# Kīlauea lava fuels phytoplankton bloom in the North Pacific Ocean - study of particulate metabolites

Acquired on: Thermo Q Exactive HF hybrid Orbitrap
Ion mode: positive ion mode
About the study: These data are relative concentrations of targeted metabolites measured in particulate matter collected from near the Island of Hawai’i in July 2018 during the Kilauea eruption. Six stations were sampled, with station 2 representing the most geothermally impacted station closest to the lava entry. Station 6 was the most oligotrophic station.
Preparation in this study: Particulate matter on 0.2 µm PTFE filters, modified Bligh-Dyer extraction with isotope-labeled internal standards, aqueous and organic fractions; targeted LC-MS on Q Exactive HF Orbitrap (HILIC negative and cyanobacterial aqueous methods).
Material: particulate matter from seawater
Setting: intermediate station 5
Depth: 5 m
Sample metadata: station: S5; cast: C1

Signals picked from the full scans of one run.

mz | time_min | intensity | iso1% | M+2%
171.008 | 0.62 | 1.8e7 | 12 | -
244.024 | 0.62 | 1.7e7 | 4 | -
164.018 | 0.62 | 1.5e7 | - | -
159.500 | 0.62 | 1.5e7 | 12 | -
94.547 | 0.62 | 1.3e7 | - | -
139.018 | 0.62 | 1.2e7 | - | -
244.974 | 0.62 | 1.1e7 | 26 | -
138.986 | 0.62 | 8.1e6 | - | -
163.001 | 0.62 | 7.0e6 | - | -
147.992 | 0.62 | 6.3e6 | - | -
169.991 | 0.62 | 6.2e6 | - | -
152.510 | 0.62 | 6.2e6 | - | -
143.504 | 0.62 | 6.1e6 | - | -
203.998 | 0.62 | 6.0e6 | 9 | -
288.983 | 0.62 | 5.1e6 | 23 | 23
102.536 | 0.62 | 5.0e6 | - | -
224.460 | 0.62 | 4.9e6 | 25 | -
233.466 | 0.62 | 4.8e6 | 29 | -
179.981 | 0.62 | 4.2e6 | 12 | 21
242.484 | 0.62 | 4.2e6 | 31 | -
312.931 | 0.62 | 3.9e6 | 40 | -
325.455 | 0.62 | 3.7e6 | 51 | -
317.467 | 0.62 | 3.5e6 | 64 | -
230.976 | 0.62 | 3.4e6 | 24 | -
245.972 | 0.62 | 3.3e6 | - | -
177.016 | 0.62 | 3.3e6 | - | -
158.483 | 0.62 | 3.2e6 | - | -
234.495 | 0.62 | 3.2e6 | 41 | -
286.950 | 0.62 | 3.1e6 | - | -
195.040 | 0.62 | 2.8e6 | - | -
297.952 | 0.62 | 2.7e6 | 38 | -
195.959 | 0.62 | 2.7e6 | - | -
127.478 | 0.62 | 2.5e6 | - | -
172.006 | 0.62 | 2.5e6 | - | -
136.484 | 0.62 | 2.5e6 | - | -
245.990 | 0.62 | 2.2e6 | 39 | -
318.465 | 0.62 | 2.2e6 | 42 | -
294.464 | 0.62 | 2.2e6 | - | -
386.422 | 0.62 | 2.1e6 | 59 | -
445.393 | 0.62 | 2.0e6 | 68 | -
245.024 | 0.62 | 2.0e6 | - | -
293.434 | 0.62 | 2.0e6 | 44 | -
332.604 | 0.62 | 2.0e6 | 89 | -
306.957 | 0.62 | 2.0e6 | 41 | -
190.504 | 0.62 | 1.9e6 | - | -
252.962 | 0.62 | 1.9e6 | - | -
311.458 | 0.62 | 1.9e6 | 44 | -
140.503 | 0.62 | 1.8e6 | - | -
134.499 | 0.62 | 1.8e6 | - | -
160.498 | 0.62 | 1.6e6 | - | -
337.930 | 0.62 | 1.6e6 | - | -
377.435 | 0.62 | 1.6e6 | - | -
183.016 | 0.62 | 1.6e6 | - | -
313.929 | 0.62 | 1.6e6 | - | -
243.483 | 0.62 | 1.5e6 | - | -
99.532 | 0.62 | 1.5e6 | - | -
146.975 | 0.62 | 1.5e6 | - | -
307.432 | 0.62 | 1.5e6 | - | -
242.977 | 0.62 | 1.5e6 | - | -
492.363 | 0.62 | 1.5e6 | 95 | -
431.936 | 0.62 | 1.5e6 | 45 | 55
446.391 | 0.62 | 1.5e6 | 85 | -
393.413 | 0.62 | 1.5e6 | - | -
377.909 | 0.62 | 1.4e6 | 61 | -
184.531 | 0.62 | 1.4e6 | - | -
337.264 | 0.62 | 1.4e6 | 65 | -
364.911 | 0.62 | 1.4e6 | - | -
265.487 | 0.62 | 1.4e6 | - | -
377.936 | 0.62 | 1.4e6 | - | -
314.977 | 0.62 | 1.4e6 | 41 | -
102.528 | 0.62 | 1.4e6 | - | -
447.914 | 0.62 | 1.3e6 | - | -
222.009 | 0.62 | 1.3e6 | - | -
176.026 | 0.62 | 1.3e6 | - | -
366.926 | 0.62 | 1.3e6 | - | -
374.914 | 0.62 | 1.3e6 | - | -
234.464 | 0.62 | 1.3e6 | - | -
219.468 | 0.62 | 1.3e6 | - | -
238.982 | 0.62 | 1.2e6 | - | -
303.451 | 0.62 | 1.2e6 | - | -
502.872 | 0.62 | 1.2e6 | 64 | -
491.363 | 0.62 | 1.2e6 | 75 | -
503.871 | 0.62 | 1.2e6 | 62 | -
173.497 | 0.62 | 1.2e6 | - | -
350.913 | 0.62 | 1.2e6 | - | -
417.889 | 0.62 | 1.2e6 | - | -
295.462 | 0.62 | 1.2e6 | - | -
194.060 | 0.62 | 1.2e6 | - | -
365.927 | 0.62 | 1.2e6 | 73 | -
299.443 | 0.62 | 1.2e6 | - | -
320.920 | 0.62 | 1.2e6 | - | -
241.454 | 0.62 | 1.1e6 | - | -
292.418 | 0.62 | 1.1e6 | - | -
164.492 | 0.62 | 1.1e6 | - | -
222.622 | 0.62 | 1.1e6 | - | -
176.524 | 0.62 | 1.1e6 | - | -
302.439 | 0.62 | 1.1e6 | - | -
292.959 | 0.62 | 1.1e6 | - | -
500.351 | 0.62 | 1.0e6 | - | -
148.991 | 0.62 | 1.0e6 | - | -
258.497 | 0.62 | 1.0e6 | - | -
483.875 | 0.62 | 1.0e6 | - | -
454.380 | 0.62 | 1.0e6 | - | -
156.997 | 0.62 | 1.0e6 | - | -
359.912 | 0.62 | 1.0e6 | - | -
139.487 | 0.62 | 9.9e5 | - | -
315.976 | 0.62 | 9.9e5 | - | -
284.429 | 0.62 | 9.7e5 | - | -
483.375 | 0.62 | 9.7e5 | - | -
368.399 | 0.62 | 9.6e5 | - | -
424.879 | 0.62 | 9.6e5 | - | -
177.948 | 0.62 | 9.4e5 | - | -
298.933 | 0.62 | 9.4e5 | - | -
371.426 | 0.62 | 9.4e5 | - | -
382.903 | 0.62 | 9.2e5 | - | -
434.883 | 0.62 | 9.0e5 | - | -
218.975 | 0.62 | 1.2e7 | - | -
160.516 | 0.62 | 4.3e6 | - | -
250.473 | 0.62 | 2.6e6 | - | -
385.424 | 0.62 | 2.3e6 | 60 | -
322.934 | 0.62 | 2.0e6 | - | -
302.453 | 0.62 | 1.7e6 | 44 | -
165.508 | 0.62 | 1.5e6 | - | -
301.423 | 0.62 | 1.4e6 | - | -
238.965 | 0.62 | 1.3e6 | - | -
167.488 | 0.62 | 1.3e6 | - | -
232.449 | 0.62 | 1.3e6 | - | -
185.005 | 0.62 | 1.3e6 | - | -
155.980 | 0.62 | 1.1e6 | - | -
246.989 | 0.62 | 1.1e6 | - | -
484.374 | 0.62 | 1.1e6 | 97 | -
218.452 | 0.62 | 9.9e5 | - | -
319.447 | 0.62 | 9.7e5 | - | -
312.456 | 0.62 | 9.7e5 | - | -
365.909 | 0.62 | 9.5e5 | - | -
437.404 | 0.62 | 9.3e5 | 82 | -
176.027 | 0.62 | 9.2e5 | - | -
231.975 | 0.62 | 9.0e5 | - | -
172.024 | 0.63 | 6.7e6 | 24 | -
183.532 | 0.63 | 4.8e6 | - | -
197.992 | 0.63 | 3.3e6 | - | -
234.482 | 0.63 | 1.7e6 | 50 | -
178.996 | 0.63 | 1.6e6 | - | -
191.521 | 0.63 | 1.3e6 | - | -
314.946 | 0.63 | 1.2e6 | - | -
338.912 | 0.63 | 1.1e6 | - | -
242.471 | 0.63 | 1.0e6 | - | -
221.008 | 0.63 | 1.4e7 | - | -
368.940 | 0.63 | 8.0e6 | 25 | 28
260.002 | 0.63 | 4.1e6 | - | -
384.917 | 0.63 | 3.8e6 | - | -
510.859 | 0.63 | 2.9e6 | 45 | 55
246.022 | 0.63 | 2.0e6 | - | -
487.843 | 0.63 | 1.9e6 | - | -
340.945 | 0.63 | 1.9e6 | - | -
168.505 | 0.63 | 1.8e6 | - | -
180.013 | 0.63 | 1.8e6 | - | -
488.877 | 0.63 | 1.6e6 | - | -
173.023 | 0.63 | 1.6e6 | - | -
223.006 | 0.63 | 1.5e6 | - | -
299.931 | 0.63 | 1.3e6 | - | -
253.979 | 0.63 | 1.2e6 | - | -
363.961 | 0.63 | 1.1e6 | - | -
213.969 | 0.63 | 1.1e6 | - | -
247.969 | 0.63 | 1.0e6 | - | -
345.924 | 0.63 | 9.5e5 | - | -
164.921 | 0.64 | 2.3e7 | - | -
229.958 | 0.64 | 2.0e7 | 10 | 11
142.939 | 0.64 | 1.6e7 | - | -
245.936 | 0.64 | 8.7e6 | - | -
330.863 | 0.64 | 8.6e6 | - | -
390.922 | 0.64 | 6.4e6 | - | -
367.906 | 0.64 | 4.9e6 | - | -
222.920 | 0.64 | 2.6e6 | - | -
206.942 | 0.64 | 1.7e6 | - | -
326.892 | 0.64 | 1.7e6 | - | -
236.072 | 0.64 | 1.6e6 | - | -
224.979 | 0.64 | 1.5e6 | - | -
204.909 | 0.64 | 1.2e6 | - | -
270.985 | 0.64 | 1.1e6 | - | -
316.978 | 0.64 | 1.0e7 | 22 | 27
251.940 | 0.64 | 6.3e6 | - | -
228.924 | 0.64 | 5.7e6 | - | -
332.955 | 0.64 | 3.5e6 | - | -
293.962 | 0.64 | 3.0e6 | - | -
309.939 | 0.64 | 1.9e6 | - | -
267.918 | 0.64 | 1.2e6 | - | -
141.007 | 0.65 | 1.8e7 | - | -
182.033 | 0.65 | 1.5e7 | - | -
159.017 | 0.65 | 1.5e7 | - | -
143.004 | 0.65 | 8.8e6 | - | -
161.014 | 0.65 | 7.4e6 | - | -
184.030 | 0.65 | 6.6e6 | - | -
117.991 | 0.65 | 5.0e6 | - | -
198.965 | 0.65 | 1.5e6 | - | -
128.019 | 0.69 | 1.2e7 | 13 | 15
141.006 | 0.69 | 7.5e6 | 5 | 37
292.785 | 0.69 | 6.6e6 | 11 | 76
159.017 | 0.69 | 6.4e6 | 11 | 44
350.743 | 0.69 | 6.1e6 | 9 | 85
